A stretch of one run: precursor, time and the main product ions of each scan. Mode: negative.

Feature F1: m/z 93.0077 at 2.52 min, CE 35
61.597 : 1000
87.549 : 963
88.055 : 944
84.424 : 881
54.421 : 824

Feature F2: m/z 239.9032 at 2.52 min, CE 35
62.767 : 1000
142.700 : 944
50.411 : 826
147.731 : 798
81.206 : 796
69.889 : 791
155.203 : 777
162.565 : 743
117.177 : 732
73.399 : 697
93.633 : 691
125.907 : 688
69.868 : 674
65.746 : 674
58.539 : 646

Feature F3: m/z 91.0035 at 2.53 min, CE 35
68.868 : 1000
61.581 : 955
66.390 : 933
67.192 : 903
58.039 : 848
59.477 : 828
69.333 : 809

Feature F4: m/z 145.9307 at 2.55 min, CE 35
61.988 : 1000
142.185 : 718
58.716 : 633
56.312 : 604
82.342 : 594
112.780 : 587
55.752 : 568
73.834 : 544
75.399 : 541
113.019 : 488

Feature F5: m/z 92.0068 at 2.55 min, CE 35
66.573 : 1000
51.935 : 864
76.071 : 837

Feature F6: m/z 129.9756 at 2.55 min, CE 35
61.988 : 1000

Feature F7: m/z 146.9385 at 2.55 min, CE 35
61.988 : 1000

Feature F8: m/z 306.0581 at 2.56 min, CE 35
61.988 : 1000

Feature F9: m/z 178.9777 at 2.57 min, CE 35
134.988 : 1000
90.998 : 933
178.977 : 141
79.017 : 101
93.025 : 99
68.069 : 86

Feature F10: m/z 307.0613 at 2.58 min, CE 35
61.988 : 1000
214.926 : 105
217.860 : 50
121.091 : 41

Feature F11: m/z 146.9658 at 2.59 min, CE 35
61.988 : 1000

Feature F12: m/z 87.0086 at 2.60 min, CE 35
52.048 : 1000
64.082 : 952
57.976 : 924
85.068 : 922
57.938 : 911
55.908 : 899
52.957 : 897
77.100 : 893
75.077 : 876
66.978 : 860
71.076 : 847
75.909 : 815
59.959 : 812
51.897 : 810
77.875 : 808
77.091 : 805
55.071 : 803
56.001 : 790

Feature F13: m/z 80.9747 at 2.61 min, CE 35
72.101 : 1000
76.818 : 879
51.880 : 867
63.016 : 784
52.464 : 776

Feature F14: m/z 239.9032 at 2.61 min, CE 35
223.796 : 1000
62.060 : 905
54.062 : 887
57.020 : 832

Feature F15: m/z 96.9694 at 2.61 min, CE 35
78.959 : 1000
79.957 : 809
54.975 : 43
56.081 : 41

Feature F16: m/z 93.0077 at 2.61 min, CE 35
82.184 : 1000
59.237 : 978
61.495 : 949
56.334 : 925
54.172 : 923
71.619 : 868
58.448 : 836
58.576 : 795

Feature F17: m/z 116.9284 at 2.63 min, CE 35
99.926 : 1000
116.928 : 826
73.029 : 107

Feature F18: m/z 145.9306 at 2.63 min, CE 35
61.988 : 1000
61.923 : 555
70.044 : 485
72.902 : 469

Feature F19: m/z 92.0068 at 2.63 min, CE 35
57.853 : 1000
61.215 : 945
74.742 : 914

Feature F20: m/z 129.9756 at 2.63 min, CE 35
61.988 : 1000

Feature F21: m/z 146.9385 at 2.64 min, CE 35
61.988 : 1000

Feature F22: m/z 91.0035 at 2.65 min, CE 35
58.509 : 1000
51.298 : 927
82.223 : 895

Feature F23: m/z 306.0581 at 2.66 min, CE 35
61.988 : 1000

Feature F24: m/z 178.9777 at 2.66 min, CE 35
134.988 : 1000
90.998 : 892
178.977 : 164
102.930 : 106
58.990 : 101

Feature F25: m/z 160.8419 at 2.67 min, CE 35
160.841 : 1000
110.797 : 430
94.671 : 382
159.113 : 377
51.830 : 377
68.381 : 373
71.033 : 330
82.592 : 328
88.304 : 326

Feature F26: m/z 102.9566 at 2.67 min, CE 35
101.166 : 1000
51.544 : 944
87.614 : 889
71.079 : 873
50.697 : 853
56.841 : 819

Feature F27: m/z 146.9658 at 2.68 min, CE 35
61.988 : 1000

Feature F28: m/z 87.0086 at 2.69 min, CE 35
51.603 : 1000
51.613 : 973
54.146 : 887
58.014 : 868
65.924 : 818
59.165 : 780

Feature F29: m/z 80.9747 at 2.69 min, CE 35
51.739 : 1000
60.425 : 950
53.841 : 917
70.591 : 886
79.211 : 881
54.566 : 851
66.821 : 841
62.563 : 837
74.310 : 833
58.558 : 805
50.367 : 797
64.887 : 748

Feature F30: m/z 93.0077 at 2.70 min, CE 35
61.271 : 1000
86.228 : 863
64.006 : 811
50.923 : 769
53.758 : 708

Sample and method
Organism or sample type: Vibrio cholerae
Mass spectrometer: Thermo Fusion Orbitrap
Strain: N16961 background
Material: bacterial cells
Method: rp neg
Sample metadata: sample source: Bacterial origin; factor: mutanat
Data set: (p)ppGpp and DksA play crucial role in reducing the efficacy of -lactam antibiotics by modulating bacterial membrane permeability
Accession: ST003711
